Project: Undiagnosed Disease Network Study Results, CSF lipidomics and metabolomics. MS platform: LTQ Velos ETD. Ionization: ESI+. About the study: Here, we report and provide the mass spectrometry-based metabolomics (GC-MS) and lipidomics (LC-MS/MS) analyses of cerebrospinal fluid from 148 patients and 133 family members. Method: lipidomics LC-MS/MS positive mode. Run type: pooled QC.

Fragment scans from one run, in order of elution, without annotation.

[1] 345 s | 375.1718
- Intense (> 50 %): 375.1723; 319.1095
- Moderate (10–50 %): 263.0469

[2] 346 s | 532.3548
- Intense (> 50 %): 431.2345; 375.1721
- Moderate (10–50 %): 487.2975
- Faint (≤ 10 %): 532.3500; 319.1093

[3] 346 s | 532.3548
- Intense (> 50 %): 487.2500
- Moderate (10–50 %): 431.1526
- Faint (≤ 10 %): 515.4039; 487.9423

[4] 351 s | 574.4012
- Intense (> 50 %): 557.4700; 556.4118
- Moderate (10–50 %): 539.1829; 524.7388; 502.6088; 488.4044; 487.3601; 459.3284
- Faint (≤ 10 %): 530.3674; 516.2440; 515.0972; 513.8767; 511.8948; 507.3841; 503.4777; 497.2339; 469.2343; 448.2799; 432.2662; 393.1688; 371.7305; 296.1115

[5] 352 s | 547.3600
- Intense (> 50 %): 538.2021; 487.2950
- Moderate (10–50 %): 538.9778; 530.2958; 529.2043; 488.3559
- Faint (≤ 10 %): 512.1763; 511.3121; 505.3078; 490.7626; 489.3690; 486.1171; 479.1849; 476.4340; 475.2713; 471.3632; 431.4307; 403.2909; 365.1882; 238.1568; 237.2445; 177.1502

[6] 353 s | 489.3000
- Intense (> 50 %): 377.1782; 376.1751
- Moderate (10–50 %): 433.2409; 375.1603; 321.1148; 320.1127
- Faint (≤ 10 %): 431.2148; 319.1050; 244.8322; 176.2258; 172.1948; 161.1286

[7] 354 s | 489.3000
- Intense (> 50 %): 433.2827
- Moderate (10–50 %): 432.3354; 377.2337
- Faint (≤ 10 %): 472.4010; 471.3016; 431.3805; 376.2228

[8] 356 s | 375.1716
- Intense (> 50 %): 375.1724; 319.1095
- Moderate (10–50 %): 263.0469

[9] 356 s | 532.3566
- Intense (> 50 %): 515.3174; 487.2693
- Moderate (10–50 %): 431.2146
- Faint (≤ 10 %): 487.9886; 403.2448

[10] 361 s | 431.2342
- Intense (> 50 %): 375.1723; 319.1095
- Moderate (10–50 %): 263.0468

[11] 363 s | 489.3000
- Intense (> 50 %): 433.2264
- Moderate (10–50 %): 472.3240; 432.2796
- Faint (≤ 10 %): 471.3414; 431.3295; 377.1595; 376.1374

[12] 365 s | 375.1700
- Intense (> 50 %): 375.1725; 319.1097
- Moderate (10–50 %): 263.0471

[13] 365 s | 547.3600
- Intense (> 50 %): 487.2891
- Moderate (10–50 %): 533.3636; 530.4153; 529.5560; 488.2935; 481.1021
- Faint (≤ 10 %): 541.1162; 538.2986; 528.4526; 519.4307; 518.3749; 511.2760; 491.2029; 490.1979; 488.9427; 479.3516; 476.5104; 459.3292; 432.3369; 371.3736; 181.1328; 165.1190

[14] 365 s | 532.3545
- Intense (> 50 %): 431.2348; 375.1724
- Moderate (10–50 %): 487.2978
- Faint (≤ 10 %): 319.1106

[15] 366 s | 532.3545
- Intense (> 50 %): 487.2569
- Moderate (10–50 %): 431.2164
- Faint (≤ 10 %): 515.2268; 487.9047

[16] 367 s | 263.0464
- Intense (> 50 %): 245.1287
- Faint (≤ 10 %): 246.1487; 235.1381; 227.2153; 221.2040; 207.2636; 205.1183; 201.1195; 193.2319; 185.1765; 183.1966; 177.2001; 153.0447; 151.1100; 149.1175; 139.0439

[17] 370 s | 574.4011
- Intense (> 50 %): 481.1646
- Moderate (10–50 %): 565.3519; 507.4392; 481.9326
- Faint (≤ 10 %): 566.1817; 557.3250; 556.3459; 539.4213; 515.1526; 514.1573; 508.2314; 503.4722; 501.7941; 487.2150; 472.7086; 467.4698

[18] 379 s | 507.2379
- Intense (> 50 %): 414.7648; 400.0709
- Moderate (10–50 %): 498.7965; 400.7557
- Faint (≤ 10 %): 490.3600; 489.3322; 471.3683; 451.0832; 449.2885; 447.1385; 406.2255; 377.1270

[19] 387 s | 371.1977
- Intense (> 50 %): 215.0525; 159.0212
- Moderate (10–50 %): 371.1961
- Faint (≤ 10 %): 315.2262; 271.1470; 210.9850; 165.0091; 101.0632; 83.0255

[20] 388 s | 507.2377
- Intense (> 50 %): 498.8526
- Moderate (10–50 %): 490.3869; 489.3398; 449.2241; 447.2280; 414.8185; 400.1689; 383.3130
- Faint (≤ 10 %): 471.2701; 466.1803; 463.3870; 462.7164; 461.2327; 458.7784; 448.4230; 445.4806; 419.3371; 406.2645; 398.2525; 393.2293; 391.7275; 387.1314

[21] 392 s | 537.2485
- Intense (> 50 %): 519.3411; 479.1739
- Moderate (10–50 %): 528.1373; 520.2383; 518.6293; 493.1869; 477.1759; 437.2876; 340.3232
- Faint (≤ 10 %): 528.9575; 523.2452; 504.2369; 501.4248; 500.5347; 478.4237; 466.5088; 452.1232; 433.3137; 407.3228; 379.2330; 299.1720; 281.1494

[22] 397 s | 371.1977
- Intense (> 50 %): 215.0370
- Moderate (10–50 %): 371.1944; 353.2991; 159.0188
- Faint (≤ 10 %): 354.1836; 329.1295; 327.1008; 315.1740; 311.2002; 283.1537; 273.1884; 271.1068; 268.2741; 259.2415; 211.1355; 165.0153; 101.0813; 83.1077

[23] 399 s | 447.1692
- Intense (> 50 %): 392.0877; 391.1118; 336.1382
- Moderate (10–50 %): 431.5089; 430.5004; 429.4069; 335.0764; 280.1160; 279.1194; 272.2490; 259.0300; 223.0038; 216.1667; 215.2104; 210.0989; 209.0874; 129.0965
- Faint (≤ 10 %): 241.0841; 224.0995; 192.0852; 159.0735; 131.0598

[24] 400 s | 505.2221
- Intense (> 50 %): 488.3115
- Moderate (10–50 %): 487.4386; 434.2612; 405.4198; 404.6589
- Faint (≤ 10 %): 496.8127; 486.4298; 477.1045; 469.4498; 468.6696; 449.0611; 447.3572; 445.3895; 444.7512; 431.3166; 428.1545; 422.4276; 385.0165; 283.1853

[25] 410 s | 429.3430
- Intense (> 50 %): 371.2616
- Moderate (10–50 %): 411.3011; 401.3382
- Faint (≤ 10 %): 412.2178; 410.4914; 393.2186; 383.2717; 373.1615; 370.2569; 341.1376; 318.8055; 191.1391; 163.1674

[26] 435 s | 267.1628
- Intense (> 50 %): 249.1564; 169.1073
- Moderate (10–50 %): 239.1320; 231.2079; 225.1368; 211.2087; 209.0644; 207.1896; 203.2163; 197.1976; 185.1198; 183.1746; 123.0611
- Faint (≤ 10 %): 250.2297; 248.1566; 221.2570; 179.0792; 177.1745; 176.1633; 171.1930; 163.1817; 155.1262

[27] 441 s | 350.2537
- Intense (> 50 %): 171.1200
- Moderate (10–50 %): 143.0888; 115.0937
- Faint (≤ 10 %): 350.2544; 218.1572; 144.1203; 140.0377; 135.0837; 133.1044; 117.0730

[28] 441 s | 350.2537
- Intense (> 50 %): 218.1591; 171.1028
- Faint (≤ 10 %): 332.2632; 144.1393; 143.0856; 140.0180; 115.0745

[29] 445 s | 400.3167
- Intense (> 50 %): 342.2708; 190.1187
- Moderate (10–50 %): 132.0580
- Faint (≤ 10 %): 383.1906; 382.2261; 342.9824; 300.1293; 299.2690; 297.2770; 296.2266; 228.2420; 173.1822; 172.0977; 148.0753; 114.0684

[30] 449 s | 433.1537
- Intense (> 50 %): 377.0910
- Moderate (10–50 %): 335.2053; 321.0373; 279.1143; 245.0052; 223.0506; 215.1488
- Faint (≤ 10 %): 415.3116; 401.4210; 377.7584; 326.6966; 271.2112; 226.9897; 159.0835

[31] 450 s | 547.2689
- Intense (> 50 %): 184.0733
- Moderate (10–50 %): 104.1068
- Faint (≤ 10 %): 529.3458; 528.3387; 512.1094; 489.1385; 452.5352; 340.3290; 185.0773; 142.8548; 133.0857; 123.1584

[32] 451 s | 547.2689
- Intense (> 50 %): 529.3772; 528.3543; 491.1642
- Moderate (10–50 %): 530.3704; 184.0952
- Faint (≤ 10 %): 538.4105; 531.1951; 512.2665; 511.4121; 496.0880; 489.3955; 488.5484; 487.3795; 486.3684; 469.3712; 459.3300

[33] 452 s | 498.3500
- Intense (> 50 %): 184.0732
- Moderate (10–50 %): 480.3355; 186.0776; 185.0769; 105.1101; 104.1068
- Faint (≤ 10 %): 232.1103

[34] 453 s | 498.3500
- Intense (> 50 %): 480.3881
- Moderate (10–50 %): 479.3925; 184.0753
- Faint (≤ 10 %): 489.8312; 481.4626; 478.3927; 463.3867; 439.2568; 186.0476; 185.0975; 105.0753; 104.1143

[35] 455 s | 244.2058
- Intense (> 50 %): 227.1619; 167.2136
- Moderate (10–50 %): 209.2169; 208.2677; 201.1591; 197.8045; 185.0903; 181.1529; 163.1431; 159.1000; 123.1352
- Faint (≤ 10 %): 213.1727; 199.2006; 191.1321; 187.2303; 176.1974; 174.1686; 161.0393; 154.9746; 146.9943; 142.1031; 71.0386

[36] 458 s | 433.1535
- Intense (> 50 %): 377.0414; 335.1542
- Moderate (10–50 %): 321.0134; 279.1646; 244.9581
- Faint (≤ 10 %): 424.8288; 416.2857; 415.3226; 389.2896; 375.1100; 373.3324; 271.2757; 222.9998; 215.2132; 159.1692

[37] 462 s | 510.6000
- Intense (> 50 %): 255.2319
- Moderate (10–50 %): 210.1287; 192.0959
- Faint (≤ 10 %): 193.1020; 191.0897; 164.1231; 163.1169; 133.0858

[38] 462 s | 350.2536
- Intense (> 50 %): 171.1200
- Moderate (10–50 %): 143.0887; 115.0937
- Faint (≤ 10 %): 350.2540; 218.1572; 135.0837; 133.1044; 117.0730

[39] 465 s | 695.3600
- Intense (> 50 %): 637.2799
- Moderate (10–50 %): 687.6592; 686.8815; 686.1688; 659.2745; 656.7830; 652.5319
- Faint (≤ 10 %): 678.3874; 677.5715; 676.5330; 663.4376; 660.3538; 639.2823; 638.3533; 635.4403; 633.9694; 628.4678; 627.4778; 619.5236; 593.2935; 507.3579; 415.3641

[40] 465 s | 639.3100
- Intense (> 50 %): 583.2490
- Moderate (10–50 %): 639.3123; 582.2466; 527.1862; 526.1837; 394.0899
- Faint (≤ 10 %): 525.1800; 471.1234; 470.1213; 395.0918; 393.0865; 339.0285; 338.0272; 337.0241

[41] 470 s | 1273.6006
- Intense (> 50 %): 581.2422
- Moderate (10–50 %): 637.3044; 525.1794
- Faint (≤ 10 %): 1238.6450; 1176.7183; 465.0716; 393.0871; 337.0246; 307.3347; 213.1947

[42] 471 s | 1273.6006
- Intense (> 50 %): 637.3315
- Moderate (10–50 %): 581.3031; 525.2183

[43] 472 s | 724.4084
- Intense (> 50 %): 706.4229; 638.3991; 637.4438
- Moderate (10–50 %): 707.8720; 668.4130; 664.5192; 662.6162; 660.3624; 659.5878; 582.8717; 501.2352; 482.4461; 463.8872; 452.9265; 406.4240
- Faint (≤ 10 %): 665.5292; 648.3032; 634.4988; 627.3467; 550.4226; 535.1473; 220.9530

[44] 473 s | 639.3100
- Intense (> 50 %): 583.2488
- Moderate (10–50 %): 639.3117; 582.2463; 527.1860; 526.1832
- Faint (≤ 10 %): 525.1812; 471.1236; 470.1216; 395.0922; 394.0896; 393.0864; 339.0278; 338.0271; 337.0240

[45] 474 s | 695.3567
- Intense (> 50 %): 686.6440
- Moderate (10–50 %): 657.0021; 637.4534
- Faint (≤ 10 %): 689.4253

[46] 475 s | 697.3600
- Intense (> 50 %): 637.3574
- Moderate (10–50 %): 659.3400; 638.3434
- Faint (≤ 10 %): 688.5212; 660.4295; 636.3688

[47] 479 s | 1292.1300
- Intense (> 50 %): 974.5767
- Moderate (10–50 %): 973.4225; 964.8569; 476.9996
- Faint (≤ 10 %): 1273.9517; 1210.4791; 1203.4415; 1137.3429; 975.9006; 652.3966

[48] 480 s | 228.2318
- Intense (> 50 %): 210.8595; 193.2415; 168.1309
- Moderate (10–50 %): 172.0883; 140.0841; 114.0060; 113.1322; 85.0881; 83.1022; 57.0573; 55.0035

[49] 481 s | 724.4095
- Intense (> 50 %): 706.5656
- Moderate (10–50 %): 715.6451; 707.5284; 705.8165; 695.5078; 689.4221; 669.4151; 666.3829; 665.4713; 664.4391; 659.3711; 639.2923; 638.4394; 637.4683; 596.5906; 591.1866; 520.6418
- Faint (≤ 10 %): 667.4944; 655.0814; 636.4425; 576.7354; 419.2304

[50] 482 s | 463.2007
- Intense (> 50 %): 463.2006; 257.0338
- Moderate (10–50 %): 193.0623; 163.0518
- Faint (≤ 10 %): 431.1754; 243.0180; 211.0731; 197.0574; 179.0468; 177.0675; 165.0676; 161.0362

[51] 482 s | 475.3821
- Intense (> 50 %): 209.1222; 192.0956; 191.0896
- Moderate (10–50 %): 163.1167; 162.1106
- Faint (≤ 10 %): 429.3771; 428.3712; 208.1161; 190.0834; 150.0852; 149.0789; 134.0903; 133.0840

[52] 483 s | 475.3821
- Intense (> 50 %): 209.1178
- Moderate (10–50 %): 457.3748; 456.3969; 429.3974; 208.1703; 192.1007; 191.1066
- Faint (≤ 10 %): 428.3994; 190.1205; 163.1247; 162.2014

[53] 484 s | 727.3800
- Intense (> 50 %): 669.3324; 613.2698
- Moderate (10–50 %): 727.3854; 369.1826
- Faint (≤ 10 %): 653.1263; 557.2087; 297.1355

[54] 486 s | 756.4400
- Intense (> 50 %): 669.3317
- Moderate (10–50 %): 756.4391; 613.2677; 369.1812
- Faint (≤ 10 %): 702.3415; 576.2488; 557.1911; 525.1542; 461.7662; 447.5431; 380.6623; 283.8670; 283.8230; 276.0623; 244.8761; 240.1662; 209.0256

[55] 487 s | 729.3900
- Intense (> 50 %): 670.3350; 614.2709
- Moderate (10–50 %): 671.3383; 669.3315; 615.2760; 613.2682; 558.2090; 557.2029; 370.1862; 369.1825
- Faint (≤ 10 %): 643.8658; 626.9009; 559.2036; 525.1647; 313.1199; 266.2629; 157.1269

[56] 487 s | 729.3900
- Intense (> 50 %): 670.3754
- Moderate (10–50 %): 671.3403; 669.3964

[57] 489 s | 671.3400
- Intense (> 50 %): 615.2751; 614.2724; 558.2100; 370.1860; 369.1828
- Moderate (10–50 %): 671.3380; 613.2683; 559.2125; 557.2060; 371.1887; 314.1233; 313.1200; 283.1095; 181.0261
- Faint (≤ 10 %): 502.1474; 315.1255; 284.1130; 246.0972; 245.0938; 227.0467; 189.0313; 182.0295

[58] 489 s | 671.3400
- Intense (> 50 %): 614.4373
- Moderate (10–50 %): 615.2567; 613.6992
- Faint (≤ 10 %): 559.2803; 558.2854; 370.2191; 369.2246

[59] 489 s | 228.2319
- Intense (> 50 %): 102.1240; 88.1195
- Moderate (10–50 %): 211.1708; 210.2145; 193.2077; 182.2245; 170.2211; 123.0800
- Faint (≤ 10 %): 224.1200; 169.1386; 158.0664; 155.1787; 153.1926; 142.1829; 125.0654; 114.1510; 85.0952; 69.0343

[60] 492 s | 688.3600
- Intense (> 50 %): 671.3497
- Moderate (10–50 %): 670.5831
- Faint (≤ 10 %): 672.0841; 669.6164; 652.4279; 645.5715; 630.4748; 629.3873; 628.3253; 503.3064; 470.5416; 184.0567
